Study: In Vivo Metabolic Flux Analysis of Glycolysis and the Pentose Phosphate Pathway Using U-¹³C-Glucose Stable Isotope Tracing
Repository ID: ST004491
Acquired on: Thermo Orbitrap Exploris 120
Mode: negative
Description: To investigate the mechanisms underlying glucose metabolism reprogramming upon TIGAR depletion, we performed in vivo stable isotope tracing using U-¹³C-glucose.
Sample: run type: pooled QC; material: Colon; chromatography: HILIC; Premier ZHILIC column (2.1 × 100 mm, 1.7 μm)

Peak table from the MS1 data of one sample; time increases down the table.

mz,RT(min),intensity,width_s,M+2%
284.983,5.57,3.6e4,3,-
387.070,5.57,3.3e4,2,-
265.009,5.57,3.2e4,2,-
367.068,5.57,3.1e4,2,-
193.026,5.57,1.1e5,9,-
325.078,5.57,6.9e4,2,-
229.083,5.57,6.5e4,3,-
195.033,5.57,5.6e4,9,-
281.021,5.57,3.6e4,2,-
194.030,5.57,3.0e4,5,-
322.984,5.58,2.2e5,3,-
296.820,5.58,1.9e5,1,-
296.008,5.58,1.7e5,10,-
382.960,5.58,1.7e5,2,-
182.997,5.58,1.6e5,4,-
378.960,5.58,1.5e5,2,-
314.019,5.58,1.1e5,4,-
256.862,5.58,1.0e5,1,-
291.083,5.58,5.5e4,4,-
296.082,5.58,5.3e4,14,-
309.174,5.58,4.6e4,9,-
152.002,5.58,3.6e4,4,-
353.200,5.58,3.6e4,8,-
195.992,5.58,3.1e4,6,-
198.893,5.59,2.1e5,6,-
202.969,5.59,1.6e5,8,-
180.883,5.59,1.4e5,3,-
280.013,5.59,1.3e5,2,-
264.952,5.59,8.4e4,5,-
296.982,5.59,5.5e4,6,-
213.008,5.59,4.6e4,8,-
312.859,5.59,4.6e4,3,-
312.977,5.59,4.6e4,2,-
260.089,5.59,4.4e4,3,-
228.028,5.59,3.9e4,3,-
188.953,5.59,3.5e4,6,-
314.905,5.60,2.6e5,3,-
265.148,5.60,2.2e5,8,-
166.975,5.60,1.3e5,3,-
296.895,5.60,1.0e5,3,-
330.880,5.60,8.6e4,3,-
214.892,5.60,5.6e4,8,-
163.025,5.60,5.3e4,3,-
252.921,5.60,4.6e4,2,-
260.939,5.60,2.7e5,3,-
298.858,5.60,2.6e5,3,-
161.022,5.60,1.2e5,2,-
398.886,5.60,8.3e4,3,-
296.870,5.60,7.6e4,3,-
184.985,5.60,5.0e4,8,-
202.932,5.60,5.0e4,3,-
157.040,5.60,3.2e4,3,-
276.861,5.60,3.1e4,3,-
300.909,5.60,2.8e4,2,-
180.973,5.60,2.8e4,3,-
326.989,5.61,2.2e5,3,-
254.913,5.61,1.6e5,3,-
160.038,5.61,1.1e5,2,-
350.934,5.61,9.2e4,3,-
308.978,5.61,4.7e4,2,-
237.902,5.61,4.5e4,3,-
250.976,5.61,3.4e4,3,-
348.970,5.61,2.7e4,2,-
238.899,5.61,2.7e4,3,-
163.037,5.61,2.7e4,3,-
174.947,5.62,2.7e5,6,-
226.996,5.62,5.5e4,6,-
192.990,5.62,4.6e4,3,-
274.904,5.62,3.3e4,5,-
290.967,5.62,8.1e4,3,-
388.944,5.62,5.8e4,3,-
370.934,5.62,4.6e4,2,-
386.049,5.63,7.6e4,2,-
288.073,5.63,3.1e4,2,-
279.566,5.64,1.0e5,3,-
150.970,5.64,9.5e4,1,-
204.999,5.64,8.7e4,2,-
368.039,5.64,6.0e4,2,-
231.027,5.65,2.5e5,3,-
331.948,5.65,8.4e4,3,-
323.081,5.65,8.3e4,2,-
193.035,5.65,3.4e4,3,-
238.977,5.65,2.8e4,3,-
150.971,5.66,2.1e5,2,-
296.820,5.66,1.2e5,3,-
254.937,5.66,6.5e4,6,-
314.993,5.66,5.3e4,3,-
377.033,5.66,4.2e4,3,-
259.013,5.66,7.1e4,2,-
312.003,5.66,4.9e4,5,-
323.028,5.67,1.9e5,3,-
316.034,5.67,8.4e4,2,-
225.007,5.67,6.4e4,5,-
308.006,5.67,5.9e4,3,-
340.937,5.68,2.3e5,3,-
289.995,5.68,2.2e5,2,-
200.947,5.68,1.2e5,2,-
271.984,5.68,6.1e4,2,-
320.978,5.68,4.8e4,2,-
227.023,5.69,1.0e5,2,-
232.010,5.69,8.1e4,2,-
399.046,5.69,7.5e4,2,-
309.954,5.69,3.7e4,3,-
254.034,5.70,2.4e5,2,-
166.018,5.70,1.6e5,2,-
208.029,5.70,1.2e5,2,-
268.916,5.70,1.2e5,2,-
280.013,5.70,1.0e5,3,-
236.023,5.70,9.5e4,2,-
391.032,5.70,8.7e4,3,-
329.987,5.70,6.1e4,3,-
194.013,5.70,5.9e4,2,-
200.986,5.70,5.3e4,6,-
274.872,5.70,5.1e4,4,-
356.989,5.70,3.4e4,1,-
306.940,5.71,1.1e5,5,-
349.022,5.71,9.2e4,12,-
357.000,5.71,8.6e4,2,-
172.955,5.71,6.2e4,5,-
298.070,5.71,5.6e4,2,-
356.953,5.71,5.4e4,2,-
373.030,5.71,3.3e4,1,-
348.025,5.71,2.7e4,9,-
378.981,5.71,5.5e4,3,-
223.001,5.71,3.9e4,2,-
233.078,5.71,3.0e4,3,-
154.966,5.72,1.7e5,3,-
275.022,5.72,1.3e5,8,-
279.945,5.72,8.0e4,3,-
203.067,5.72,6.7e4,2,-
201.967,5.72,3.7e4,3,-
257.934,5.72,3.7e4,4,-
274.025,5.72,3.7e4,8,-
236.948,5.72,3.1e4,7,-
247.130,5.72,2.7e4,4,-
241.960,5.73,2.5e5,4,-
217.989,5.73,1.5e5,3,-
331.948,5.73,1.3e5,4,-
239.937,5.73,1.2e5,3,-
318.987,5.73,1.0e5,3,-
308.992,5.73,9.2e4,7,-
219.062,5.73,5.5e4,2,-
340.997,5.73,4.5e4,3,-
389.953,5.73,3.9e4,4,-
259.971,5.74,2.0e5,5,-
391.055,5.74,1.7e5,2,-
275.945,5.74,6.6e4,5,-
299.008,5.74,5.7e4,2,-
333.027,5.74,3.4e4,7,-
297.955,5.74,2.8e4,3,-
165.019,5.74,2.8e4,3,-
216.928,5.75,1.4e5,7,-
259.130,5.75,5.9e4,3,-
357.947,5.75,4.1e4,5,-
222.015,5.75,3.4e4,6,-
232.976,5.76,1.6e5,3,-
274.141,5.76,9.2e4,4,-
232.902,5.76,5.1e4,7,-
170.939,5.76,1.8e5,4,-
214.929,5.76,1.3e5,2,-
210.992,5.76,3.8e4,3,-
191.011,5.76,3.4e4,5,-
184.976,5.76,3.0e4,2,-
337.082,5.76,2.9e4,3,-
214.036,5.76,2.9e4,3,-
243.018,5.77,1.0e5,3,6
360.964,5.77,7.5e4,2,-
161.022,5.78,6.9e4,2,-
258.038,5.78,6.2e4,5,-
318.877,5.78,3.5e4,5,-
355.088,5.78,3.2e4,3,-
337.001,5.78,3.0e4,8,-
199.001,5.79,2.5e5,3,-
378.981,5.79,1.6e5,3,-
357.000,5.79,9.1e4,3,-
228.945,5.79,6.5e4,6,-
254.937,5.79,5.7e4,6,-
182.997,5.79,5.0e4,2,-
394.955,5.79,4.8e4,3,-
260.125,5.79,4.2e4,8,-
356.953,5.79,3.8e4,3,-
160.962,5.79,3.0e4,3,-
274.904,5.79,2.8e4,5,-
180.842,5.79,2.7e4,7,-
232.939,5.80,1.2e5,8,-
360.971,5.80,4.2e4,10,-
328.937,5.80,3.9e4,5,-
294.831,5.80,3.6e4,5,-
326.958,5.80,3.0e4,2,-
220.983,5.80,3.0e4,2,-
376.944,5.80,2.9e4,5,-
367.010,5.80,2.9e4,2,-
176.890,5.80,2.8e4,5,-
282.029,5.80,2.2e5,2,-
200.950,5.80,1.6e5,3,-
172.954,5.80,1.4e5,4,-
172.918,5.80,1.2e5,3,-
264.018,5.80,1.0e5,2,-
184.955,5.80,9.5e4,5,-
277.037,5.80,9.1e4,4,-
220.028,5.80,7.7e4,2,-
234.955,5.80,7.0e4,3,-
262.950,5.80,5.7e4,3,-
386.967,5.80,5.7e4,4,-
216.854,5.80,5.3e4,5,-
157.015,5.80,3.4e4,2,-
270.932,5.80,3.0e4,6,-
351.037,5.80,3.0e4,10,-
386.050,5.80,2.7e4,2,-
386.999,5.81,5.6e4,2,-
296.820,5.81,3.7e4,3,-
275.872,5.81,3.3e4,5,-
274.872,5.82,2.1e5,5,-
197.895,5.82,1.7e5,6,-
207.015,5.82,1.1e5,2,-
323.029,5.82,7.2e4,3,-
256.862,5.82,6.3e4,5,-
284.911,5.82,2.7e4,5,-
195.906,5.83,1.5e5,6,-
158.939,5.83,1.0e5,8,-
269.916,5.83,9.3e4,3,-
228.957,5.83,7.0e4,2,-
179.884,5.83,5.5e4,6,-
250.905,5.83,4.7e4,2,-
266.921,5.83,4.1e4,2,-
346.893,5.83,4.1e4,2,-
236.954,5.83,3.6e4,4,-
316.954,5.83,2.9e4,5,-
272.883,5.84,1.2e5,5,-
313.004,5.84,1.1e5,5,-
150.980,5.84,8.9e4,2,-
176.895,5.84,6.8e4,5,-
175.025,5.84,6.1e4,6,-
241.002,5.84,5.9e4,3,-
196.904,5.84,4.8e4,6,-
192.911,5.84,4.7e4,6,-
246.968,5.84,4.3e4,2,-
314.965,5.84,3.5e4,6,-
211.001,5.84,3.0e4,3,-
203.067,5.84,1.2e5,3,-
294.993,5.84,7.7e4,6,-
325.070,5.84,3.7e4,2,-
356.882,5.84,2.7e4,6,-
185.057,5.85,3.4e4,3,-
301.966,5.86,5.8e4,7,-
178.973,5.86,4.8e4,6,-
234.914,5.86,4.8e4,12,-
364.081,5.86,4.4e4,3,-
246.950,5.86,3.2e4,6,-
241.059,5.86,2.9e4,3,-
160.038,5.87,7.9e4,2,-
302.065,5.88,7.1e4,3,-
323.078,5.88,3.2e4,5,-
221.060,5.88,2.6e5,5,4
280.035,5.88,1.9e5,5,-
275.022,5.88,1.2e5,5,-
217.989,5.88,3.2e4,4,-
178.072,5.89,1.1e5,5,-
246.020,5.89,6.7e4,5,-
245.087,5.89,4.2e4,4,-
274.025,5.89,3.3e4,6,-
154.947,5.90,1.1e5,10,-
154.062,5.90,1.0e5,4,-
272.089,5.90,8.4e4,5,-
172.958,5.90,7.9e4,7,-
246.109,5.90,4.9e4,4,-
288.066,5.90,3.7e4,5,-
202.120,5.91,4.5e4,2,-
195.051,5.92,9.3e4,6,-
317.147,5.92,5.2e4,2,-
285.049,5.92,4.6e4,3,-
299.136,5.92,4.3e4,2,-
336.062,5.92,4.0e4,3,-
196.994,5.92,4.0e4,8,-
254.078,5.92,3.1e4,5,-
203.104,5.93,2.6e5,2,-
236.988,5.93,2.2e5,8,-
197.040,5.93,9.4e4,8,-
327.002,5.93,6.5e4,3,-
159.011,5.93,6.5e4,4,-
235.991,5.93,6.0e4,7,-
294.015,5.93,6.0e4,2,-
279.035,5.93,4.6e4,7,-
287.100,5.93,4.0e4,3,-
152.996,5.93,3.4e4,3,-
378.097,5.93,3.4e4,2,-
358.125,5.93,3.0e4,4,-
347.061,5.93,3.0e4,4,-
196.036,5.93,1.4e5,15,-
200.056,5.93,8.7e4,2,-
154.999,5.93,5.5e4,15,-
241.002,5.93,4.8e4,3,-
337.000,5.93,4.7e4,2,-
341.025,5.93,2.8e4,2,-
314.965,5.93,2.8e4,2,-
318.989,5.93,2.8e4,2,-
184.002,5.93,2.7e4,2,-
294.993,5.94,2.2e5,4,4
313.004,5.94,2.0e5,4,-
232.939,5.94,6.3e4,4,-
293.997,5.94,5.6e4,3,-
337.040,5.94,4.9e4,4,-
170.939,5.94,4.7e4,4,-
312.008,5.94,4.6e4,4,-
351.037,5.94,4.1e4,3,-
355.051,5.94,3.7e4,4,-
356.882,5.94,3.0e4,2,-
333.027,5.94,2.8e4,3,-
372.971,5.94,2.8e4,3,-
335.989,5.94,2.7e4,5,-
385.006,5.94,2.7e4,2,-
280.026,5.95,1.4e5,3,-
196.923,5.96,2.1e5,2,-
236.884,5.96,2.0e5,2,-
176.917,5.96,1.9e5,2,-
156.927,5.96,1.7e5,3,-
295.893,5.96,1.5e5,2,-
353.899,5.96,1.0e5,2,-
232.883,5.96,9.1e4,2,-
175.937,5.96,7.5e4,3,-
180.883,5.96,5.4e4,2,-
218.905,5.96,4.0e4,2,-
330.841,5.96,3.9e4,2,-
195.927,5.96,3.8e4,2,-
254.927,5.96,3.1e4,2,-
330.943,5.96,2.8e4,3,-
180.842,5.96,2.7e4,3,-
252.915,5.97,1.6e5,4,-
378.971,5.97,1.4e5,2,-
197.885,5.97,1.2e5,3,-
394.945,5.97,5.2e4,2,-
294.831,5.97,3.7e4,3,-
285.011,5.97,3.7e4,3,-
198.881,5.97,3.3e4,3,-
312.933,5.97,2.9e4,3,-
199.001,5.97,1.8e5,3,-
207.015,5.97,7.0e4,3,-
204.999,5.97,6.0e4,4,-
159.114,5.97,4.3e4,3,-
228.945,5.97,4.2e4,4,-
212.033,5.97,3.4e4,2,-
288.987,5.97,3.0e4,3,-
223.001,5.97,3.0e4,2,-
220.983,5.97,2.8e4,2,-
231.135,5.98,2.3e5,3,-
209.030,5.98,1.3e5,18,-
236.893,5.98,8.0e4,3,-
274.872,5.98,7.1e4,2,-
272.883,5.98,7.0e4,2,-
229.002,5.98,5.9e4,3,-
211.001,5.98,4.3e4,5,-
189.088,5.98,3.7e4,4,-
296.008,5.98,3.2e4,8,-
358.032,5.98,2.7e4,2,-
284.911,5.99,2.3e5,3,-
176.926,5.99,5.3e4,4,-
324.909,5.99,3.5e4,2,-
202.969,5.99,3.4e4,3,-
254.904,5.99,3.1e4,4,-
314.019,5.99,3.1e4,8,-
152.002,5.99,3.1e4,9,-
332.030,6.00,9.2e4,2,-
235.974,6.01,2.9e5,4,-
244.952,6.01,2.7e5,2,-
262.963,6.01,2.6e5,2,-
226.942,6.01,2.1e5,2,-
280.949,6.01,1.3e5,3,-
158.925,6.01,1.2e5,4,-
298.129,6.01,9.2e4,9,-
271.464,6.01,8.6e4,3,-
298.024,6.01,7.8e4,7,-
370.978,6.01,6.9e4,2,-
373.100,6.01,6.7e4,2,-
288.084,6.01,5.4e4,7,-
289.115,6.01,5.3e4,3,-
370.934,6.01,4.9e4,2,-
191.984,6.01,4.8e4,4,-
271.105,6.01,4.7e4,3,-
301.474,6.01,4.4e4,3,-
280.450,6.01,3.9e4,3,-
331.044,6.01,3.5e4,2,-
264.952,6.01,2.9e4,7,-
340.940,6.01,2.8e4,3,-
225.017,6.01,2.7e4,2,-
302.052,6.02,1.9e5,5,-
265.148,6.02,1.9e5,6,5
158.939,6.02,1.7e5,13,-
240.051,6.02,1.2e5,5,-
174.992,6.02,1.1e5,4,-
195.051,6.02,6.6e4,3,-
320.062,6.02,6.2e4,8,-
309.174,6.02,5.9e4,5,51
336.062,6.02,5.9e4,4,-
276.988,6.02,5.8e4,4,-
264.976,6.02,5.2e4,3,-
220.996,6.02,3.7e4,4,-
260.860,6.02,3.4e4,3,-
353.200,6.02,3.0e4,6,-
166.018,6.02,2.9e4,6,-
278.871,6.02,7.7e4,4,12
